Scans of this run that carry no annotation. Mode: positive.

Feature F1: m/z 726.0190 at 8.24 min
strong (>30%): 726.0211 723.3946 117.0898 175.1328 724.4684
medium (5-30%): 722.5852 273.1875 724.3936 233.1765 186.1239 215.1459 447.2896 505.3377 244.1677 723.5933 718.0101 723.5316 717.5081 389.2580 360.2492 723.4872 157.1238 331.2238 101.0962 99.0791 621.4206 115.0759 476.3388

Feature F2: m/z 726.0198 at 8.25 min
strong (>30%): 726.0170 723.3915 117.0896 215.1461 447.2921 724.4638 233.1733 244.1627 723.4764 505.3313 175.1342 186.1238
medium (5-30%): 724.4081 718.0146 717.5106 273.1907 360.2540 331.2060 723.5347 302.2054 679.4586 621.4417 723.6138 157.1233 722.5865 622.4109 99.0828 331.2294

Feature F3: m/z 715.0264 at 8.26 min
strong (>30%): 117.0906 186.1246 175.1330 215.1467 99.0786 244.1674 273.1847 233.1740 447.2923 389.2556
medium (5-30%): 157.1199 505.3347 115.0742 621.4251 81.0297 291.2137 157.1043 206.1385 302.2077 331.2241 679.4618 243.1618 619.4050 563.3789 564.3815 101.0971 108.0833 313.2006

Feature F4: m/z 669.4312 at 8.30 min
strong (>30%): 669.4299 87.0432
medium (5-30%): 667.4621 666.9596 365.1377 311.2904 229.1424 117.0898 287.1818 200.1221 325.2046 366.1375 357.2564 81.0272 258.1607 599.4368 358.2709
weak (<5%): 587.8760 367.1427 666.4963 101.0602 646.4193 374.7658 262.2307 255.1645 203.1237 239.0465 469.2296

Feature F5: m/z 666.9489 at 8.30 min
strong (>30%): 666.9507 87.0424 664.4746 599.4375 283.2608
medium (5-30%): 101.0586 365.1357 203.1269 663.4255 646.4338 147.1162 200.1190 664.5352 215.1554 233.1840 325.2010 664.3867 284.7062 606.3690 664.9915 337.1055 440.1974 651.4685 258.1690 295.2363 383.1405 600.4211 664.2682

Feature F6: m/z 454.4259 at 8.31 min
strong (>30%): 436.4173 454.4256 270.3139 184.1304 138.1266
medium (5-30%): 452.5228 166.1181 95.0452 438.4264 437.4175 413.2688 268.3016 185.1367 452.2395 414.2901 439.3522 438.3737 408.3610 247.1890 312.3251 286.2290 378.3019 121.0988 154.0903 435.5258
weak (<5%): 153.0888 203.1115 85.1019

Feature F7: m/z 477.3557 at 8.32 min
strong (>30%): 477.3549
medium (5-30%): 173.1344 337.1096 443.3891
weak (<5%): 461.4299 425.9377 475.2979 137.0557 311.2615 338.0620 449.3447 135.0841 135.1201 475.4009 362.2111 474.3235 431.1634 475.1530 351.0039 467.8149 137.1293 338.1061 433.3127 407.0247 107.0725 155.1038 341.2612 448.3762

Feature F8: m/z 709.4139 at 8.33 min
strong (>30%): 709.4136
medium (5-30%): 707.3972 365.1361 366.1412 707.4753 653.3491
weak (<5%): 706.4664 337.0985 99.0782 580.2800 579.2721 706.9562 101.0939 651.3359 597.2812 117.0891 654.3451 291.2131 108.0869 87.0396 273.1907 621.4260 115.0715 234.1757 137.1059 652.3394 679.4551 175.1249

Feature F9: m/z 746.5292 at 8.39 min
strong (>30%): 117.0895 215.1454 175.1315 244.1675 233.1753 186.1233 273.1887 447.2892 389.2505 744.8431 563.3802 505.3350 99.0788
medium (5-30%): 621.4124 331.2245 81.0291 506.3348 302.2055 564.3782 291.2170 737.5049 679.4673 744.4932 115.0728 302.7104 313.1954 680.4630 331.7292

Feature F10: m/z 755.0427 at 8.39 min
strong (>30%): 755.0448 175.1329 117.0895
medium (5-30%): 505.3364 447.2873 389.2520 737.5056 244.1669 752.5581 233.1763 563.3753 747.0258 331.2243 738.4999 215.1438 621.4116 273.1902 157.1219 302.2042 679.4574 186.1231 81.0298 751.5249 101.0938 115.0736 753.4990 746.5434 747.5405

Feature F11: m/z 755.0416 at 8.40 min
strong (>30%): 755.0391 117.0889 447.2916 175.1348
medium (5-30%): 505.3315 273.1890 215.1430 752.5739 746.5302 244.1653 679.4603 563.3738 186.1248 233.1716 99.0790 302.2094 747.5311 621.4187 737.5095 506.3410 81.0309 389.2569 564.3802 747.0267 115.0745 87.0421 418.7903 677.4481

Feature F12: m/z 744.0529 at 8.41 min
strong (>30%): 117.0906 175.1322 244.1647 215.1469 186.1218 233.1743 505.3278 389.2491 273.1845
medium (5-30%): 447.2960 157.1228 99.0783 101.0951 737.4996 302.2079 81.0293 621.4208 157.1039 679.4585 331.2234 302.7088 506.3422 563.3794 291.2183 448.2966 115.0761 680.4674 262.1963

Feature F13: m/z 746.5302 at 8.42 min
strong (>30%): 117.0899 175.1320 244.1659 215.1446 273.1880 744.8469 447.2955 186.1247 563.3779
medium (5-30%): 621.4144 233.1781 679.4596 302.2082 157.1207 389.2517 505.3392 737.5015 99.0789 101.0956 738.5083 81.0295 418.2916 331.2145 206.1375 115.0737 445.2818 360.2457 387.2339

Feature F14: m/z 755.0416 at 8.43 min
strong (>30%): 755.0439 505.3324 175.1302 117.0898 302.2089
medium (5-30%): 447.2924 563.3750 331.2191 389.2563 747.0319 737.5043 302.7132 679.4533 752.5678 273.1888 215.1439 371.2390 746.5237 101.0964 753.4932 233.1786 157.1033 753.0688 99.0794 564.3821 157.1217 448.2955 621.4183

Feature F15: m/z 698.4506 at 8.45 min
strong (>30%): 698.4516 695.9680 87.0425 696.4780
medium (5-30%): 258.1609 287.6858
weak (<5%): 695.5333 229.1443 646.9525 88.0472 359.2175 475.2787 696.8404 157.1183 81.0326 101.0681 497.3187 401.3550 532.2816 203.1269 233.1734 355.2894 414.2821 117.0847 283.1598 254.1843 277.1564 497.3864

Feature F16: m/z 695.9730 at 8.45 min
strong (>30%): 695.9726 87.0428 693.4858
medium (5-30%): 229.1492 694.0092 203.1282 200.1217 413.2790 675.4574 675.9521 145.0939 115.0739 206.1435 337.1046 117.0872 420.3782 273.1962 258.1583 676.4486 385.1638 661.4542 230.0545 233.1755 346.3110 443.7824 589.3527

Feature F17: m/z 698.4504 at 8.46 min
strong (>30%): 698.4515 695.9760
medium (5-30%): 696.4752 87.0427 200.1204 695.5460
weak (<5%): 229.1421 287.1866 81.0283 696.5436 371.2425 675.9399 345.2254 175.1275 203.1180 99.0770 338.1044 233.1754 335.2227 175.2217 171.1423 255.1548 425.3455 101.0656 355.2845 695.9080 502.3136 417.2408

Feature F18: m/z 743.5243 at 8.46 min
strong (>30%): 117.0894 244.1662 175.1309 186.1227 233.1732 505.3333 447.2878 215.1448 679.4581 273.1894 81.0288 563.3772 99.0806 743.5138 737.5014 389.2501 157.1022 101.0933 185.1181 115.0756
medium (5-30%): 157.1205 302.2059 621.4189 291.2156 564.3823 622.4157 331.2286 619.4099

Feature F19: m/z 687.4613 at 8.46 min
strong (>30%): 87.0420 200.1187
medium (5-30%): 175.1306 685.4441 157.1228 229.1403 685.5225 99.0792 258.1648 186.1217 81.0299 230.1361 261.1723 684.4502 377.2459 203.1253 683.9390 684.9673 661.8403 99.0456 149.1335 347.1044 653.3874 334.3526 146.0921 204.1791 332.1424 339.9001

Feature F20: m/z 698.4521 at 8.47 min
strong (>30%): 698.4485 87.0424 695.9714 696.4766
medium (5-30%): 203.1261 337.1066
weak (<5%): 696.5504 81.0307 229.1453 695.5372 175.1360 695.4919 258.1644 233.1725 319.2188 675.4484 101.0611 133.0977 696.6591 650.4028 117.0886 475.2686 591.3854 573.3707 694.5140 341.1948 618.3971

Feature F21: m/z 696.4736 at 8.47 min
strong (>30%): 696.4737 87.0426 693.4938 175.1331 203.1261
medium (5-30%): 229.1417 675.4504 694.5002 117.0916 475.2850 359.2074 81.0291 99.0784 233.1779 531.3143 693.9873 115.0758 204.1497 341.1914 589.3519 694.4487 187.0884 200.1239 355.2630 200.1450 258.1886 632.9189 631.4656

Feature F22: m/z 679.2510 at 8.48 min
strong (>30%): 365.1348 337.1045 366.1355
medium (5-30%): 338.1084 87.0420 677.4617 175.1311 677.4066
weak (<5%): 676.4783 153.0877

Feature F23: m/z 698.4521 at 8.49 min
strong (>30%): 698.4532 696.4785
medium (5-30%): 695.9722 87.0420 696.5331 695.5302 200.1222 229.1440 145.0881 675.4369 475.2878 695.4539
weak (<5%): 203.1252 261.1608 233.1699 186.1211 316.2112 337.1003 359.1982 345.2198 88.0452 201.1616 300.2414 695.8962 696.2271 117.0937 374.2427 617.4387

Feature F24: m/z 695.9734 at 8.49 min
strong (>30%): 87.0421 695.9691 693.5031 287.1841
medium (5-30%): 203.1279 693.9896 675.9574 675.4457 229.1306 99.0813 679.4527 345.2235 175.1353 261.1709 371.7953 336.9882 88.0455 692.4623 287.6814 81.0275 311.7083 356.0663 412.3007 681.5743 115.0735 117.0796 185.1042

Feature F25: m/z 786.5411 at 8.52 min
strong (>30%): 786.5443
medium (5-30%): 784.0600 784.5710
weak (<5%): 175.1322 776.0630 291.2179 81.0293 445.2317 117.0903 737.5108 783.6160 337.1088 233.1755 447.3068 365.1286 184.0747 448.2912 446.2320 784.6753 782.5912 745.1590 273.1846 785.0096 784.6382 597.4372 389.2483 506.3316 387.7919

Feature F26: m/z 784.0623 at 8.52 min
strong (>30%): 784.0663 781.5886
medium (5-30%): 175.1313 233.1711 117.0904 781.5029 780.4678 186.1259 447.2936 780.5135 81.0289 244.1611 215.1452 782.5095 360.2521 99.0823 331.2370 742.7977 782.0305 302.2142 213.1697 289.9515 365.1268 779.5193 300.2414 273.1903 360.7539 725.4895

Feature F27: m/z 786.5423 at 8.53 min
strong (>30%): 786.5425
medium (5-30%): 784.5677 784.0674 175.1326
weak (<5%): 117.0894 563.3814 783.5892 783.5422 233.1719 389.2713 445.2364 244.1680 621.4210 487.3284 99.0809 260.2417 505.3488 81.0299 680.4709 784.4586 331.2121 737.5097 115.0772 303.2053 784.3374 215.1419 186.1241 588.5444

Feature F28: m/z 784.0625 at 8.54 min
strong (>30%): 784.0638
medium (5-30%): 117.0902 233.1730 781.5848 780.4561 621.4073 260.2366 273.1838 331.2125 99.0800 175.1328 776.0490 244.1649 447.3005 775.5527 563.3752 81.0303 302.2099 389.2585 679.4536 782.0737 680.4616 325.1956 291.2152 87.0432 157.1189 620.4080 588.5267

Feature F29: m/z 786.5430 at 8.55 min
strong (>30%): 786.5424
medium (5-30%): 784.0624 784.5627
weak (<5%): 117.0898 273.1880 175.1309 215.1458 776.0551 505.3359 775.5581 751.5981 186.1264 445.2325 389.2516 331.2244 233.1711 783.5916 99.0793 365.1321 621.4140 588.5353 244.1610 783.5040 101.0948 783.0694 783.9668 750.5912 563.3735

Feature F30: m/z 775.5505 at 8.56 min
strong (>30%): 117.0899 175.1321 215.1441 186.1237 244.1665 273.1877 233.1753 99.0781
medium (5-30%): 302.2079 157.1209 81.0299 101.0950 447.2914 291.2155 679.4559 115.0737 505.3336 563.3796 621.4164 737.5001 389.2522 87.0431 157.1027 270.7068 418.2897 349.2640 775.5409 118.0934

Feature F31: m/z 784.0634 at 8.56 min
strong (>30%): 784.0623 117.0908
medium (5-30%): 175.1309 621.4169 781.5844 389.2505 186.1255 563.3712 776.0585 737.5048 244.1668 273.1880 679.4688 302.2078 365.1356 505.3406 447.2879 101.0929 215.1425 233.1748 680.4694 782.0845 115.0741 738.5044 291.2199 390.2522 780.4485 313.1948

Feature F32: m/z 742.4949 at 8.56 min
strong (>30%): 742.4971
medium (5-30%): 737.5042 740.0180 117.0895 740.5153 447.2921 99.0791 101.0939 273.1894 679.4556 720.0033 505.3361 175.1333 438.2795 81.0306 87.0423 229.1429 739.5627 409.7677 496.3271 244.1681 233.1752 719.4873 554.3661 525.3520 115.0749 583.8978 316.2019

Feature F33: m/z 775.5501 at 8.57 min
strong (>30%): 117.0900 186.1246 175.1322 244.1649 215.1450 273.1864 233.1742 302.2073
medium (5-30%): 447.2969 621.4180 99.0794 389.2520 563.3696 313.1973 505.3349 679.4601 157.1210 737.5038 331.2245 101.0957 159.1387 87.0422 448.2955 506.3376 81.0298 157.1053 234.1791 503.3100

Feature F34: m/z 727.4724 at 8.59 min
strong (>30%): 727.4729 87.0422 724.9916
medium (5-30%): 725.5012 117.0898 175.1315 233.1737 99.0789 108.0851 166.1254 704.9665 115.0722 137.1082 81.0279 337.1035 287.1866
weak (<5%): 203.1304 185.1153 253.8468 685.4263 101.0957 725.6085 200.1202 447.2900 704.4681 291.2141 371.2442 186.1217

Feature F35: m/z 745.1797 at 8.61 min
strong (>30%): 745.1790
medium (5-30%): 743.5294 742.4995 737.5002 743.1858 186.1247 621.4144 679.4560 117.0905 325.2137 741.9886 743.0001 175.1324 389.2473 157.1205 157.1026 215.1447 87.0420 115.0734
weak (<5%): 244.1694 505.3384 273.1874 233.1750 383.2597 564.3838 337.1072 738.5075 525.3406

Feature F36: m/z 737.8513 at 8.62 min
strong (>30%): 735.4600 621.4233 117.0895 467.3148 447.2981 554.3751 233.1753 87.0439 247.8339 679.4614 186.1229 438.2898 101.0939 467.8076 115.0743 496.3273 505.3372 175.1296 325.2251 409.2693 81.0300 389.2581 244.1665 99.0787 735.5438 496.8354 305.8727 603.4032

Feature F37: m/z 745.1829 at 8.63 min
strong (>30%): 745.1813 743.5294
medium (5-30%): 743.1878 621.4141 117.0910 737.5162 742.4893 244.1672 99.0782 742.5242 447.2957 438.2888 409.2648 496.3269 186.1247 344.8994 305.8754 81.0309 175.1322 496.8323 505.3307 233.1749 467.3137 371.2469 363.9182 438.7861 679.4564 87.0413

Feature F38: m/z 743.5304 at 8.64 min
strong (>30%): 743.5261 99.0784
medium (5-30%): 621.4210 737.5070 554.3754 438.2858 157.1223 505.3318 679.4714 738.5057 447.2933 740.5646 306.2074 247.8282 563.3822 389.2490 429.2815 737.8508 438.7985 740.4858 215.1469 233.1746 487.3214 741.5727 496.3235 738.1847 741.5012 286.8607

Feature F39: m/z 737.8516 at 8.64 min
strong (>30%): 467.3128 233.1747 99.0779 117.0913 447.2908 563.3794 735.4485 115.0757 175.1305 679.4655 87.0425 247.8280 621.4235 554.8749 438.2859 157.1223 305.8729 661.4544 496.3301 267.1797 380.2535 215.1509 409.2707 186.1222 505.3270 389.2556 735.5515 331.2074

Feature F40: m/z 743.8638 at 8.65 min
strong (>30%): 438.2890 325.2235 679.4643 621.4205 737.5025 743.8665 741.4791 741.5338 409.2706 99.0786 554.3689 583.3879 87.0429 467.3063 380.2433 505.3368 496.3286 680.4658 337.0984 233.1744 325.1933 81.0297 157.1024 402.9502 186.1241 175.1301 306.2083 445.2818

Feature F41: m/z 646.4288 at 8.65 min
strong (>30%): 646.4302 337.1067
medium (5-30%): 644.4456 477.3516 643.4792 157.1207 643.9435 117.0882 619.0157 505.3331 99.0801 233.1695 176.1382 439.0961 644.3950 186.1262 119.0570 163.0749 235.1661 280.2596 642.3430 613.3503 624.4305
weak (<5%): 177.1184 214.1000 215.1708 623.9453 95.0817

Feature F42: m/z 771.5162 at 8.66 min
strong (>30%): 771.5171 244.1648 175.1311 115.0739 769.0384
medium (5-30%): 117.0895 769.5457 186.1249 273.1832 101.0948 505.3359 302.2087 215.1435 233.1743 679.4543 447.2943 331.2282 157.1212 621.4158 87.0424 99.0777 563.3740 313.2026 503.3201 81.0287 389.2489 291.2187 677.4476

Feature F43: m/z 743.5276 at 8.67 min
strong (>30%): 117.0917 175.1326 505.3341 679.4550 409.2654 99.0788 743.5246 233.1720 389.2572 467.3075 447.3167 525.3558 438.2849 737.4982 344.9042 447.2926 621.4200 741.5367 740.6323 87.0416 244.1611 467.8098 563.3767 380.2456 739.4948
medium (5-30%): 622.4164 741.5831 325.2220

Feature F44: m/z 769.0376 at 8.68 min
strong (>30%): 87.0425 175.1338 99.0788 767.5143 337.1076 233.1797 748.5035 766.5508 204.1556 765.4483 101.0978 475.2843 749.0147 117.0872 316.2141 261.1692 506.3287 133.0821 765.5497 561.3563 261.7228 203.1249
medium (5-30%): 157.1268 115.0731 341.1967 767.0490 101.0693 176.1387

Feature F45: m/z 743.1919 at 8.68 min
strong (>30%): 743.1956 101.0945 175.1307 505.3348 737.5025 117.0898 325.2211 738.5139
medium (5-30%): 741.5544 87.0422 679.4555 612.4199 447.2858 741.5245 331.2163 267.1736 305.8716 99.0791 409.7688 409.2673 467.8056 740.5096 215.1394 621.4150 439.2921 563.3870 525.3494 233.1732

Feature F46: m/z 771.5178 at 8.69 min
strong (>30%): 771.5166
medium (5-30%): 769.0427 769.5401 117.0903 233.1731 175.1337 87.0418 244.1646 115.0735 302.2089
weak (<5%): 99.0784 505.3302 737.4982 748.5050 768.5039 185.1148 101.0963 588.5382 447.2877 679.4633 337.1062 719.4899 768.5819 118.0895 200.1152 214.1310 389.2642 302.1775

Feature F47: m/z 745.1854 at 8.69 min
strong (>30%): 745.1832
medium (5-30%): 743.5305 743.1913 117.0913 679.4640 175.1320 737.5023 87.0421 389.2486 267.1756 447.2894 738.5090 99.0787 525.3489 273.1868 247.8281 186.1238 467.3035 438.2849 741.5823 505.3311 742.4753
weak (<5%): 583.3857 680.4593 563.3803 409.2610 302.2085 467.8076

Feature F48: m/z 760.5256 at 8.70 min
strong (>30%): 756.9974 757.5175 87.0425 200.1238 758.0205 337.1077 756.5040 758.5222 81.0305 115.0734
medium (5-30%): 99.0783 338.1082 233.1714 258.1638 117.0876 287.1828 229.1400 445.2288 101.0935 203.1304 175.1349 159.1350 206.1411 339.1135 157.1175 101.0674 475.3084 506.3262

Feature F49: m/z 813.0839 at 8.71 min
strong (>30%): 813.0836
medium (5-30%): 809.4639 117.0904 447.2914 337.1066 244.1613 233.1697 621.4328 679.4694 737.5093 389.2435 809.5978 811.5326 175.1283 157.1213 343.2490 115.0742 563.3829 805.5663 505.3373 810.4624 331.2008 661.4556 804.5701 99.0794 234.1772 273.1669 186.1259

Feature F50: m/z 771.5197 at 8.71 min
strong (>30%): 771.5150
medium (5-30%): 769.5394 769.0377 175.1307 87.0418 117.0893 115.0741 768.4896 748.5067
weak (<5%): 331.2260 505.3363 679.4594 215.1428 186.1316 749.0165 719.4977 561.3495 287.1839 157.1236 184.0735 233.1718 621.4158 101.0932 506.3236 385.2447 768.5309 99.0812 262.2052

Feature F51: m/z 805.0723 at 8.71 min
strong (>30%): 117.0889 175.1320 233.1741 244.1659 679.4528 99.0769 215.1460
medium (5-30%): 447.2929 505.3384 737.5014 273.1904 389.2457 302.2085 166.1306 331.2204 186.1212 563.3693 291.2148 87.0450 81.0298 745.1812 115.0720 795.5383 157.1208 633.4535 777.5409 101.0948 245.1669

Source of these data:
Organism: Homo sapiens
Instrument: maXis
Material: feces
Project: Danone fermentation study
Keywords: fecal, fermentation, fermented foods
